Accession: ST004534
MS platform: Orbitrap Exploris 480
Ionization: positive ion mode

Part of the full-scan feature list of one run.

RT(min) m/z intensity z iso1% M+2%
1.89 893.837 4.7e5 - - -
1.89 862.692 3.1e5 - - -
1.89 856.255 3.1e5 - - -
1.91 865.724 2.7e6 - - -
1.91 882.514 1.9e6 - - -
1.91 863.712 1.4e6 - - -
1.91 855.337 8.6e5 - - -
1.91 860.722 5.5e5 - - -
1.91 859.407 5.4e5 1 56 -
1.91 887.462 5.1e5 - - -
1.91 864.037 4.8e5 - - -
1.91 863.664 3.8e5 - - -
1.91 853.562 2.9e5 - - -
1.91 853.644 2.2e5 - - -
1.91 850.987 2.1e5 - - -
1.92 877.804 6.2e6 - - -
1.92 894.703 3.3e6 - - -
1.92 892.340 3.3e6 1 26 -
1.92 865.672 2.2e6 - - -
1.92 876.494 1.0e6 - - -
1.92 853.667 8.9e5 - - -
1.92 891.820 7.9e5 - - -
1.92 882.598 6.1e5 - - -
1.92 898.475 5.7e5 - - -
1.92 888.676 5.3e5 - - -
1.92 858.596 5.3e5 - - -
1.92 865.528 5.1e5 - - -
1.92 880.686 3.9e5 - - -
1.92 850.443 3.8e5 - - -
1.92 876.981 3.5e5 - - -
1.92 898.603 3.3e5 - - -
1.92 860.354 3.2e5 - - -
1.92 870.607 3.2e5 - - -
1.92 882.840 2.9e5 - - -
1.93 879.816 2.1e6 - - -
1.93 898.733 1.3e6 - - -
1.93 860.615 1.2e6 - - -
1.93 895.769 1.2e6 - - -
1.93 884.515 9.8e5 - - -
1.93 886.739 8.9e5 1 67 -
1.93 896.466 7.7e5 - - -
1.93 864.436 7.0e5 - - -
1.93 865.548 6.1e5 - - -
1.93 896.014 3.5e5 2 126 -
1.93 873.471 3.0e5 - - -
1.94 887.401 1.2e6 1 51 -
1.94 856.688 9.5e5 - - -
1.94 872.295 5.4e5 - - -
1.94 850.269 5.0e5 1 61 -
1.94 897.586 4.1e5 - - -
1.94 857.635 4.1e5 - - -
1.94 895.851 3.1e5 - - -
1.95 858.514 6.4e5 - - -
1.95 871.507 4.1e5 - - -
1.95 895.574 3.1e5 - - -
1.95 855.478 3.0e5 - - -
1.95 855.592 2.8e5 - - -
1.96 851.649 8.5e5 - - -
1.96 852.491 5.0e5 - - -
1.96 857.335 4.9e5 - - -
1.96 895.631 3.9e5 - - -
1.96 883.338 3.4e5 - - -
1.96 857.588 2.8e5 - - -
1.96 854.966 2.7e5 - - -
1.96 863.358 2.7e5 - - -
1.96 863.515 2.7e5 - - -
1.98 896.717 1.7e6 - - -
1.98 888.807 1.0e6 - - -
1.98 870.552 9.8e5 1 44 -
1.98 878.496 6.4e5 - - -
1.98 861.665 2.4e5 - - -
1.99 887.672 9.8e5 - - -
1.99 873.588 5.9e5 - - -
1.99 862.463 5.3e5 1 45 -
1.99 870.506 5.2e5 - - -
1.99 884.606 5.0e5 - - -
1.99 888.525 3.9e5 - - -
1.99 874.498 3.7e5 - - -
1.99 861.618 3.4e5 - - -
1.99 892.551 3.2e5 - - -
2.00 892.831 8.6e5 - - -
2.00 877.496 5.9e5 - - -
2.00 880.555 3.2e5 - - -
2.00 877.663 3.0e5 - - -
2.00 856.584 2.8e5 - - -
2.01 891.683 2.2e6 - - -
2.01 865.804 1.7e6 - - -
2.01 898.299 1.0e6 - - -
2.01 856.487 4.8e5 - - -
2.01 855.527 4.2e5 - - -
2.02 890.672 1.5e6 - - -
2.02 899.791 1.0e6 - - -
2.02 894.275 6.1e5 - - -
2.02 881.839 5.6e5 2 145 -
2.02 870.816 4.2e5 - - -
2.02 858.450 3.9e5 - - -
2.02 897.846 3.5e5 - - -
2.07 917.473 1.5e5 - - -
2.13 911.460 1.5e5 - - -
2.14 908.574 1.9e5 - - -
2.14 919.029 1.8e5 - - -
2.18 909.544 2.2e5 - - -
2.18 903.668 1.7e5 - - -
2.40 1013.682 2.1e5 - - -
2.42 1030.885 6.7e5 - - -
2.42 1023.773 3.5e5 - - -
2.42 1029.501 2.5e5 - - -
2.42 1022.264 1.8e5 1 47 -
2.42 1014.391 1.7e5 - - -
2.44 1027.592 1.6e5 - - -
2.45 1030.504 3.2e5 1 41 -
2.45 1041.730 1.6e5 - - -
2.45 1004.498 1.5e5 1 37 -
2.46 1035.549 3.9e5 - - -
2.48 1006.661 2.9e5 - - -
2.49 1008.528 1.7e5 1 65 -
2.50 1000.791 6.2e5 1 80 36
2.51 1032.532 3.7e5 1 49 -
2.51 1041.428 1.7e5 - - -
2.52 1027.773 3.0e5 - - -
2.52 1007.517 2.0e5 - - -
2.56 1054.370 1.5e5 - - -
2.57 1050.483 1.7e5 - - -
2.58 1098.545 8.7e5 - - -
2.58 1074.452 4.0e5 1 48 -
2.59 1052.772 1.6e5 - - -
2.61 1086.456 1.5e5 - - -
2.62 1058.530 7.6e5 - - -
2.63 1078.511 2.7e5 - - -
2.63 1055.589 1.9e5 - - -
2.63 1073.697 1.5e5 - - -
2.64 1093.565 1.3e6 - - -
2.64 1095.573 2.1e5 - - -
2.65 1062.628 1.8e5 1 67 -
2.65 1057.599 1.7e5 1 57 -
2.67 1055.514 1.5e5 - - -
2.68 1056.528 1.3e6 1 58 -
2.68 1072.475 2.4e5 - - -
2.68 1076.571 2.3e5 - - -
2.69 1062.695 8.0e5 1 25 -
2.69 1075.714 5.2e5 - - -
2.69 1059.532 3.6e5 - - -
2.69 1099.547 3.2e5 - - -
2.69 1064.637 3.0e5 - - -
2.69 1057.724 2.9e5 - - -
2.69 1084.623 2.1e5 1 83 -
2.69 1072.590 2.0e5 1 45 -
2.69 1079.514 1.6e5 - - -
2.69 1080.802 1.5e5 - - -
2.74 1136.467 2.0e5 - - -
2.76 1104.743 4.0e5 1 42 17
2.78 1128.982 1.9e5 - - -
2.80 1130.311 1.9e5 - - -
2.83 1131.965 1.7e5 - - -
2.84 1100.551 1.5e5 - - -
2.84 1142.740 1.5e5 1 49 -
2.84 1144.583 1.5e5 1 64 -
2.90 1185.045 3.7e5 - - -
2.90 1166.286 1.7e5 - - -
